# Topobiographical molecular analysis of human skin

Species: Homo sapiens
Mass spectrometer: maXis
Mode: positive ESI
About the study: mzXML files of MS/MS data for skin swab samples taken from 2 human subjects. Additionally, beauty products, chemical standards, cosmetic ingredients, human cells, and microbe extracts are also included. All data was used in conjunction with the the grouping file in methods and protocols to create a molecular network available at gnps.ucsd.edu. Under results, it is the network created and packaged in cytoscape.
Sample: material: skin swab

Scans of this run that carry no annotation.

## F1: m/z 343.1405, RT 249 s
99.0440:4.7
105.0323:35.6
106.0342:6.5
163.0738:100.0
164.0756:14.2
199.1480:4.0
209.1118:6.0
267.1581:5.6
291.1934:7.7
296.0920:3.9

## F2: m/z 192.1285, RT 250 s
100.0748:10.5
119.0476:100.0
120.0522:23.4
128.1250:6.9
129.0674:7.5
133.1011:8.1
150.9718:7.2
155.0616:6.9
161.0577:7.5
173.0939:7.2

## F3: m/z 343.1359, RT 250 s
105.0326:46.5
106.0328:6.8
110.0646:4.1
163.0734:100.0
164.0778:12.4
165.0728:4.3
247.1586:4.1
291.1901:7.4
309.1972:4.9
325.1987:5.1

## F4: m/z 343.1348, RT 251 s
105.0327:49.7
106.0390:4.2
128.0642:4.2
135.0760:4.1
163.0739:100.0
164.0765:10.7
229.0734:4.6
267.1492:4.1
273.0718:5.0
300.1286:4.9

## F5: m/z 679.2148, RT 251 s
163.0750:6.6
219.1315:6.6
337.1030:79.6
337.1943:8.7
338.1052:19.4
365.1360:100.0
366.1353:22.4
455.8870:6.0
500.5298:6.4
542.5934:5.5

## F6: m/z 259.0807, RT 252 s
105.0297:71.4
111.0806:71.4
137.0565:65.7
163.0723:65.7
164.0784:85.7
180.0350:71.4
182.0440:65.7
209.0743:71.4
221.1539:65.7
257.2521:100.0

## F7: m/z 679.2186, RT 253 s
149.0529:6.5
163.0763:7.9
245.1529:5.7
335.1873:8.8
337.1019:50.9
338.1056:11.1
365.1353:100.0
366.1347:22.2
406.7308:6.3
453.2743:5.7

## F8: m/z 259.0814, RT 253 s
117.0855:45.3
133.0939:49.0
137.0915:47.2
163.0760:75.5
164.0767:75.5
187.0840:47.2
187.1710:52.8
209.0140:47.2
236.0925:47.2
257.2420:100.0

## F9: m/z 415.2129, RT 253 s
117.0683:17.9
123.0387:18.6
125.0936:27.9
171.0966:62.8
189.1128:65.7
227.1258:100.0
228.1287:27.9
259.0895:39.3
261.1079:80.0
363.2598:18.6

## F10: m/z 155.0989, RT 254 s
91.0541:4.6
93.0695:4.4
95.0476:7.3
95.0829:7.9
99.0409:9.2
100.0450:5.3
109.1000:100.0
110.1021:13.5
119.0849:11.5
137.0952:27.3

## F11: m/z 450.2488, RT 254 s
125.0953:8.0
189.1076:7.2
227.1254:49.9
228.1285:11.5
245.1366:100.0
246.1380:8.6
397.2202:24.6
415.2310:77.6
416.2320:14.9
447.2781:6.0

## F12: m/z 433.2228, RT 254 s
97.0981:5.7
171.0986:7.5
189.1087:4.8
227.1260:58.3
228.1274:16.2
245.1365:100.0
246.1401:6.8
397.2188:20.4
415.2318:55.2
416.2342:12.0

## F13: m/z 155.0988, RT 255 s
95.0492:6.5
95.0854:6.0
96.0876:5.6
97.0744:3.4
97.9860:3.4
109.0992:100.0
110.0704:3.6
110.1034:10.9
137.0940:17.7
145.0198:5.4

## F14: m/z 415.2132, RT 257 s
101.0644:12.2
125.0942:25.7
153.0898:20.7
171.0997:37.4
185.0391:11.3
189.1104:19.4
227.1254:100.0
261.1074:20.3
361.2315:15.3
397.2171:23.4

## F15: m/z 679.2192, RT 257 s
163.0740:6.6
177.0862:5.0
301.1766:5.0
337.1023:62.4
338.1003:9.5
365.1324:100.0
366.1349:12.4
438.7735:5.6
471.1888:8.5
582.0817:5.0

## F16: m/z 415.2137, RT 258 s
125.0919:32.3
171.1012:31.3
172.1029:36.8
189.1104:49.7
195.1393:13.9
227.1272:100.0
228.1284:18.8
261.1068:18.4
363.2416:14.6
397.2199:62.5

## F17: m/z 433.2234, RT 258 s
125.0951:8.3
171.0997:12.3
189.1102:9.5
227.1260:100.0
228.1292:14.7
245.1364:67.3
246.1383:9.7
397.2203:30.9
415.2309:95.9
416.2323:38.6

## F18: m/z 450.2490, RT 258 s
125.0935:7.9
227.1259:65.4
228.1310:6.7
245.1369:40.3
397.2217:22.4
398.2253:6.9
399.2244:5.5
415.2310:100.0
416.2346:20.8
417.2325:11.2

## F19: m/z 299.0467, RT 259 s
107.0475:34.1
177.0883:29.1
205.0137:20.6
209.0087:26.0
248.9920:17.0
257.2461:76.7
266.9986:23.8
275.2585:23.3
281.0502:100.0
282.0471:36.8

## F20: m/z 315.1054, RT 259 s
105.0325:31.8
107.0487:26.0
139.1103:6.2
149.0587:100.0
177.0905:11.6
217.1056:6.2
230.0919:6.7
265.0758:6.2
279.1952:6.7
299.0698:6.7

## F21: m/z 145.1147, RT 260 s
103.0727:100.0
103.9997:21.7
107.0879:21.7
109.1003:32.6
110.0981:23.9
113.0613:28.3
115.0753:77.2
116.0724:20.7
117.0914:35.9
130.0021:27.2

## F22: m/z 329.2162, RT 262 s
105.0314:26.9
139.1063:21.3
149.0582:100.0
151.1087:10.9
157.1208:33.3
173.1168:13.0
247.2032:16.0
275.1991:14.4
293.2107:45.8
311.2179:19.9

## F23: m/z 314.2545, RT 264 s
105.0328:45.7
119.0817:9.1
149.0577:100.0
150.0600:18.6
167.1161:7.4
175.0940:7.4
177.0903:20.3
220.1352:7.1
235.0947:7.1
277.2128:9.4

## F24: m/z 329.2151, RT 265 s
105.0314:37.4
121.0992:19.5
135.0784:15.3
149.0587:100.0
173.1132:24.0
211.1363:14.1
275.1996:31.6
281.2081:16.3
293.2093:62.9
311.2204:26.5

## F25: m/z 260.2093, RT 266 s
106.0853:100.0
136.1155:17.8
139.0796:20.7
149.0578:18.5
194.1074:19.3
199.1647:52.6
203.0639:17.8
227.1307:21.5
241.2710:17.0
243.0809:17.0

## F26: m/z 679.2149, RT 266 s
149.0566:7.9
279.1471:5.4
337.1013:60.2
338.1096:5.9
347.2300:5.6
351.2151:5.2
365.1336:100.0
366.1365:36.4
367.1410:7.5
381.2255:5.9

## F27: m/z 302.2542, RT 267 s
113.0583:11.9
123.1124:10.5
183.1724:17.9
236.2341:18.8
254.2493:11.4
264.2289:12.8
266.2460:100.0
267.2490:36.1
284.2583:15.9
285.2820:14.5

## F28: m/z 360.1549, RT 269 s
105.0325:22.6
106.0355:2.6
163.0739:100.0
164.0766:10.7

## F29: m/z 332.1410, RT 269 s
105.0312:36.6
107.0898:5.0
128.0619:5.2
149.0579:100.0
150.0620:12.0
158.1116:4.8
228.1386:4.7
277.2225:5.0
294.2130:5.2
299.1822:4.7

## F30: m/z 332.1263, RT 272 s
105.0324:26.7
106.0347:8.8
130.0608:4.3
149.0585:100.0
150.0618:12.6
163.1434:5.2
181.0128:4.7
209.0629:5.1
217.1249:4.5
277.1808:4.7

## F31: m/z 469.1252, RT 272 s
131.0876:30.2
227.0348:29.1
230.2545:25.6
258.1394:27.9
261.1107:100.0
271.0976:26.8
358.1584:29.1
427.1121:31.4
466.2427:58.2
467.2596:50.0

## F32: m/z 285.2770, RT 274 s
106.0901:9.6
113.0574:14.0
123.1137:8.5
135.1152:11.8
145.0125:8.9
159.1357:8.9
240.2295:100.0
241.2347:18.1
242.2318:9.2
249.2225:8.5

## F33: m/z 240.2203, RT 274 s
95.0836:10.7
105.0336:41.8
106.0329:9.6
107.0849:14.1
135.1177:9.6
151.0695:11.1
163.0734:100.0
164.0777:32.6
183.1741:15.6
225.1528:13.7

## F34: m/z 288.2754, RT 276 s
106.0845:100.0
121.0665:30.2
135.1155:29.2
139.1126:29.2
227.1639:42.7
239.1821:29.2
241.2322:40.6
245.0816:32.3
254.2419:71.8
272.2560:66.6

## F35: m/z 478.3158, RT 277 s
224.1137:18.2
237.1171:23.0
254.1368:30.4
265.0951:25.7
316.2814:100.0
317.2858:46.6
318.2900:29.7
334.0940:18.2
358.2979:23.0
476.2567:27.7

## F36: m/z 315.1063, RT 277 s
98.0572:6.2
105.0330:33.1
149.0592:100.0
150.0615:10.7
184.0535:6.5
200.1339:7.0
215.1375:7.0
218.0870:8.0
299.2408:6.7
313.1487:9.7

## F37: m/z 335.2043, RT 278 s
149.0565:50.0
150.0622:100.0
153.0726:25.0
163.1130:25.0
181.9904:22.3
207.1098:23.2
215.1403:34.8
255.1170:27.7
317.1711:35.7
333.2368:24.1

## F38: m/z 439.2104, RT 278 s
110.9738:50.0
125.0938:52.2
153.0873:52.2
187.0595:47.8
273.1902:52.2
295.2167:56.5
319.1830:52.2
331.1857:54.3
421.2527:50.0
436.2639:100.0

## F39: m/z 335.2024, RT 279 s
94.0416:23.9
149.0570:100.0
150.0615:98.3
171.1340:58.4
179.1107:27.4
185.0717:25.7
277.2935:26.5
292.0349:23.0
316.2780:60.2
333.2037:64.6

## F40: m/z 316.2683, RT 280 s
105.0321:37.0
123.0498:9.8
134.1051:7.3
149.0592:100.0
150.0618:17.4
161.0350:7.6
165.0868:8.3
177.0891:18.0
250.2470:9.2
280.2614:12.5

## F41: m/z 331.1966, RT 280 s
105.0332:20.6
125.0951:8.7
149.0589:100.0
150.0610:8.4
171.1030:17.9
189.1106:8.4
203.1037:5.1
279.1964:5.5
295.1924:5.2
296.1958:6.7

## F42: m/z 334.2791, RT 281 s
105.0326:16.8
149.0576:100.0
150.0607:14.4
279.1947:9.9
280.2014:5.2
280.2588:5.9
298.2741:8.2
299.2770:4.8
316.2820:26.1
317.2896:8.2

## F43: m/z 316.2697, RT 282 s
105.0320:8.3
149.0581:24.1
250.2514:18.4
262.2513:4.3
263.2351:3.9
278.2451:4.3
280.2620:100.0
281.2655:24.9
282.2679:4.1
298.2712:11.4

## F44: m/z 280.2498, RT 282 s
123.0652:53.8
149.0207:93.6
151.0744:32.1
165.0867:30.8
189.1673:35.9
213.9288:33.3
223.0889:30.8
247.1398:35.9
250.2513:100.0
278.1770:59.0

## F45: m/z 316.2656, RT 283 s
105.0318:53.5
133.0641:8.3
149.0590:100.0
150.0620:38.1
177.0893:29.8
251.2543:9.0
280.2610:37.5
281.2643:16.3
298.2717:10.3
314.1682:8.7

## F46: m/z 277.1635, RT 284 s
121.0335:50.9
135.0830:60.0
149.0220:100.0
151.1184:54.6
192.0769:52.7
208.1066:50.9
257.2414:81.8
261.1058:52.7
261.2279:49.1
275.2610:54.6

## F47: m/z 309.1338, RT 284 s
137.0570:85.1
162.0657:67.5
163.0739:50.0
185.0949:75.4
191.0998:86.8
229.0792:66.7
235.0719:49.1
249.1282:59.7
267.1003:81.6
289.1773:100.0

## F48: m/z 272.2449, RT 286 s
107.0816:18.7
112.0789:13.9
151.1111:10.3
215.0849:10.3
224.2378:13.5
237.1800:11.9
245.1934:13.5
248.0032:15.1
254.2458:100.0
255.2501:30.6

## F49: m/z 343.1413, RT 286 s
105.0322:82.1
163.0732:100.0
164.0773:15.9
189.1209:5.5
205.0862:6.5
230.1037:5.7
267.9219:5.3
289.1821:5.1
291.1927:5.5
307.1878:6.7

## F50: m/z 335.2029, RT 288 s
109.0615:20.4
121.1013:21.1
123.0784:16.3
149.0598:100.0
150.0613:35.4
151.0637:26.5
261.2150:22.4
317.2095:23.1
325.1638:19.1
333.2025:21.1

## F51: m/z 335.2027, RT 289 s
105.0310:34.7
123.0758:20.2
131.0808:20.2
149.0575:44.3
150.0621:100.0
151.0646:31.5
165.1276:20.2
277.1708:20.2
320.2245:21.8
333.1990:54.1

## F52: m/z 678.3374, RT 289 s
149.0568:7.9
165.1353:5.9
329.7978:5.6
335.2175:21.7
336.2256:9.6
337.1036:54.2
338.1093:12.0
365.1334:100.0
366.1357:15.2
625.3228:9.1

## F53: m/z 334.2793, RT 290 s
105.0015:5.5
105.0324:19.1
121.0999:5.3
149.0587:100.0
150.0627:24.2
172.1028:6.2
279.2291:7.3
282.2616:5.8
316.2820:26.2
317.2854:31.3

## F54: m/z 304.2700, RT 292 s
113.0575:23.9
240.2702:27.3
250.2541:19.9
256.2641:21.6
263.0786:17.0
268.2601:68.8
269.2657:17.6
285.2713:17.6
286.2734:100.0
287.2721:30.7

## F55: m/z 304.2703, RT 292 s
191.1035:19.0
201.1645:13.4
250.2473:16.8
256.2632:25.9
261.1378:13.8
267.1944:16.4
268.2616:79.7
269.2668:12.5
286.2720:100.0
287.2833:15.1

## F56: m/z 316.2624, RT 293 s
105.0325:30.3
106.0394:7.1
125.0537:7.1
149.0585:100.0
150.0625:14.3
177.0886:13.0
178.0923:10.3
181.1277:6.2
279.2013:12.5
298.2701:10.0

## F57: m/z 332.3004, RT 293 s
105.0313:20.0
125.0937:4.5
149.0581:100.0
150.0630:23.6
251.1975:4.2
251.2322:4.3
279.2284:6.3
295.2302:4.2
299.2233:4.0
330.3105:4.0

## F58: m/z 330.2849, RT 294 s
105.0322:33.4
129.0425:5.0
138.0990:6.2
143.0370:5.4
149.0588:100.0
150.0623:9.0
275.1885:7.0
279.2349:7.4
294.2818:10.0
311.7323:5.6

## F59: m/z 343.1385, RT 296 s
105.0327:33.1
106.0346:3.0
107.0392:2.7
163.0740:100.0
164.0775:19.3
181.1198:3.5
231.1394:3.0
240.2308:2.7
283.1086:2.4
291.1962:4.2

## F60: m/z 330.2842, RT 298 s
105.0320:13.2
106.0355:3.1
123.1159:4.1
149.0582:100.0
150.0618:5.9
211.2048:3.6
264.2691:10.4
294.2773:57.5
295.2790:11.0
312.2889:8.1
